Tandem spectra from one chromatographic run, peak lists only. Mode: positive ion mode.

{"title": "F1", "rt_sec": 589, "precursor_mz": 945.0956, "mz": [483.3847, 484.3694, 555.4059, 779.4107, 934.0950, 935.6005, 941.6594, 942.6172, 943.1210, 945.1023], "y": [29, 13, 16, 14, 12, 13, 14, 72, 64, 100]}

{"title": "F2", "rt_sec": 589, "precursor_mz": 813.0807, "mz": [117.0877, 157.1171, 175.1290, 186.1215, 233.1716, 273.1842, 291.2132, 389.2512, 505.3336, 813.0836], "y": [92, 40, 100, 84, 93, 36, 46, 36, 31, 55]}

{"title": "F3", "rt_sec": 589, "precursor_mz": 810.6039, "mz": [117.0868, 157.1186, 175.1297, 184.0698, 215.1421, 233.1734, 283.2604, 291.2156, 808.6863, 810.6042], "y": [54, 42, 74, 41, 37, 100, 48, 47, 66, 39]}

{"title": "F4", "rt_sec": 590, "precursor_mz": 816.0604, "mz": [117.0868, 186.1198, 215.1416, 233.1721, 389.2502, 447.2950, 621.4183, 813.5859, 813.6399, 816.0621], "y": [29, 32, 29, 30, 31, 28, 26, 54, 34, 100]}

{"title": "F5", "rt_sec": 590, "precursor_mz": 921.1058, "mz": [117.0866, 133.0810, 177.1083, 232.1316, 254.1400, 309.2033, 511.3773, 555.4076, 912.5778, 921.1049], "y": [14, 15, 18, 15, 14, 16, 15, 14, 19, 100]}

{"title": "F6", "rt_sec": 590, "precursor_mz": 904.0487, "mz": [133.0811, 249.1088, 555.4045, 899.6021, 900.5801, 901.0761, 901.5734, 901.6923, 902.0721, 904.0510], "y": [11, 8, 13, 7, 9, 43, 78, 20, 29, 100]}

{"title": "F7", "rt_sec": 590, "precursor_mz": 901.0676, "mz": [133.0829, 165.0892, 177.1111, 511.3719, 555.3959, 556.4057, 897.7448, 898.5857, 899.0887, 901.0654], "y": [13, 14, 11, 12, 11, 11, 18, 88, 62, 100]}

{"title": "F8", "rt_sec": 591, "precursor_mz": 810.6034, "mz": [117.0857, 157.1183, 175.1306, 186.1208, 215.1401, 233.1736, 244.1625, 291.2129, 808.6862, 810.6099], "y": [88, 55, 100, 54, 63, 98, 38, 50, 55, 38]}

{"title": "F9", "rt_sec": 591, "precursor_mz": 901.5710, "mz": [165.0864, 177.1088, 511.3900, 555.3998, 892.5624, 898.5965, 899.0945, 899.5906, 899.6553, 901.5779], "y": [27, 17, 13, 46, 19, 55, 60, 33, 13, 100]}

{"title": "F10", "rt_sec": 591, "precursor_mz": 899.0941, "mz": [133.0804, 165.0893, 177.1102, 283.2617, 511.3792, 555.4036, 556.4144, 892.5511, 896.7301, 899.1003], "y": [20, 27, 37, 29, 47, 42, 25, 20, 47, 100]}

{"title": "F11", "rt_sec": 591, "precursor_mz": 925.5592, "mz": [221.1379, 511.3768, 922.0076, 922.6808, 922.7546, 923.0217, 923.0922, 923.5920, 923.7655, 925.5625], "y": [13, 12, 100, 12, 17, 27, 33, 39, 17, 57]}

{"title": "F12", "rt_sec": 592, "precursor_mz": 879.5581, "mz": [165.0841, 177.1101, 293.1385, 511.3785, 555.4001, 556.4061, 876.5671, 877.0813, 877.5812, 879.5598], "y": [16, 35, 16, 21, 20, 15, 29, 56, 46, 100]}

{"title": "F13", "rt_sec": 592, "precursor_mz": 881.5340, "mz": [177.1122, 232.1264, 276.1539, 555.4041, 556.4039, 878.7270, 879.0576, 879.5610, 879.7318, 881.5351], "y": [7, 7, 8, 11, 8, 26, 56, 56, 10, 100]}

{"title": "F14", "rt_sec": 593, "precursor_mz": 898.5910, "mz": [89.0534, 133.0810, 177.1079, 232.1277, 283.2612, 512.3833, 895.6414, 895.6730, 896.7421, 898.5908], "y": [13, 26, 22, 14, 21, 14, 13, 15, 65, 100]}

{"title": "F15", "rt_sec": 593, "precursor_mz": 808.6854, "mz": [115.0694, 117.0881, 157.1176, 175.1281, 184.0711, 233.1720, 283.2607, 291.2150, 367.2681, 808.6862], "y": [14, 39, 23, 42, 46, 44, 100, 18, 16, 20]}

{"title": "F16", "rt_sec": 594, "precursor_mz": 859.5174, "mz": [133.0803, 165.0864, 232.1262, 276.1526, 511.3793, 555.4006, 857.0396, 857.5445, 857.6652, 859.5168], "y": [11, 10, 12, 8, 9, 17, 53, 37, 9, 100]}

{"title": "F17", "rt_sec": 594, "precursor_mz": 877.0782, "mz": [133.0805, 165.0868, 177.1080, 309.2780, 511.3683, 512.3809, 533.3828, 555.3997, 653.9106, 877.0812], "y": [18, 33, 35, 21, 31, 20, 21, 51, 18, 100]}

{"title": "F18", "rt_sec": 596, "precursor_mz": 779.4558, "mz": [133.0831, 146.9792, 184.0698, 595.4683, 597.4879, 598.4927, 705.3716, 721.4713, 723.3978, 779.4547], "y": [5, 10, 48, 5, 11, 5, 5, 7, 10, 100]}

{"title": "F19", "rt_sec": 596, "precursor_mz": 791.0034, "mz": [133.0811, 165.0879, 221.1348, 293.1340, 309.2759, 511.3780, 555.4042, 788.5273, 789.0295, 791.0059], "y": [64, 51, 43, 47, 41, 55, 74, 59, 63, 100]}

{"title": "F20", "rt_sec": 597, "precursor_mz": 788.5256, "mz": [133.0815, 165.0878, 177.1092, 184.0715, 221.1367, 293.1352, 511.3746, 555.4012, 786.5994, 788.5296], "y": [51, 74, 41, 73, 30, 42, 63, 87, 39, 100]}

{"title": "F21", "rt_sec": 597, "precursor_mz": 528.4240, "mz": [107.0826, 111.0748, 125.0543, 149.0936, 163.1083, 167.1006, 179.1046, 191.1102, 209.1136, 493.3948], "y": [7, 9, 12, 23, 27, 25, 8, 10, 100, 9]}

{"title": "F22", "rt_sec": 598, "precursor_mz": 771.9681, "mz": [165.0872, 177.1075, 188.0994, 293.1358, 555.4054, 768.9874, 769.4913, 769.6078, 769.9962, 771.9688], "y": [10, 9, 11, 10, 15, 22, 40, 19, 17, 100]}

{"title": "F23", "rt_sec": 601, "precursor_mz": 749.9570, "mz": [165.0870, 166.0903, 210.1116, 249.1104, 293.1358, 555.4028, 746.9742, 747.4832, 747.9852, 749.9561], "y": [23, 8, 10, 10, 15, 11, 21, 22, 16, 100]}

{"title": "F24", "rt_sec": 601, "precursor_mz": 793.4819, "mz": [166.0889, 175.1293, 293.1363, 309.2751, 555.4104, 790.6654, 791.0072, 791.5168, 791.6723, 793.4777], "y": [10, 11, 12, 28, 11, 18, 24, 27, 21, 100]}

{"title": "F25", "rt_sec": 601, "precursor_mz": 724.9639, "mz": [133.0842, 165.0877, 177.1089, 188.0990, 249.1083, 254.1427, 293.1362, 511.3767, 555.4066, 724.9673], "y": [34, 98, 44, 34, 56, 32, 100, 69, 48, 49]}

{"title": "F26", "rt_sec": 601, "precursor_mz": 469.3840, "mz": [151.0705, 155.0812, 161.1301, 177.1712, 192.0590, 215.1493, 261.1109, 453.3656, 467.3565, 469.3860], "y": [19, 8, 15, 7, 7, 8, 8, 8, 12, 100]}

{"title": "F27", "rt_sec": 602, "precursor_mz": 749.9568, "mz": [165.0867, 188.1006, 249.1085, 293.1366, 337.1044, 555.4014, 746.9785, 747.4785, 747.9818, 749.9575], "y": [21, 11, 11, 13, 16, 14, 20, 19, 14, 100]}

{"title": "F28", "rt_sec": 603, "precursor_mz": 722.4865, "mz": [133.0819, 165.0867, 166.0891, 177.1103, 249.1089, 283.2614, 293.1350, 511.3759, 555.4014, 556.4080], "y": [72, 100, 29, 66, 78, 44, 82, 61, 72, 29]}

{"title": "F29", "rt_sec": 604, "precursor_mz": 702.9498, "mz": [133.0812, 165.0878, 177.1092, 188.0989, 249.1096, 293.1354, 511.3775, 512.3792, 555.4039, 702.9514], "y": [41, 100, 40, 26, 92, 85, 49, 24, 46, 36]}

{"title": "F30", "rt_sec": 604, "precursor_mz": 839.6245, "mz": [117.0855, 157.1186, 175.1293, 186.1211, 215.1395, 233.1737, 291.2155, 349.2536, 447.2892, 837.4573], "y": [29, 21, 51, 19, 15, 30, 19, 13, 14, 100]}

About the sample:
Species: Homo sapiens
MS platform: maXis
Study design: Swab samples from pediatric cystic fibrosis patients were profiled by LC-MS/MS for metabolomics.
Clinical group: pediatric cystic fibrosis
Method: maXis LC-MS/MS
Title: Pediatric CF samples
Keywords: Cystic fibrosis, pediatric
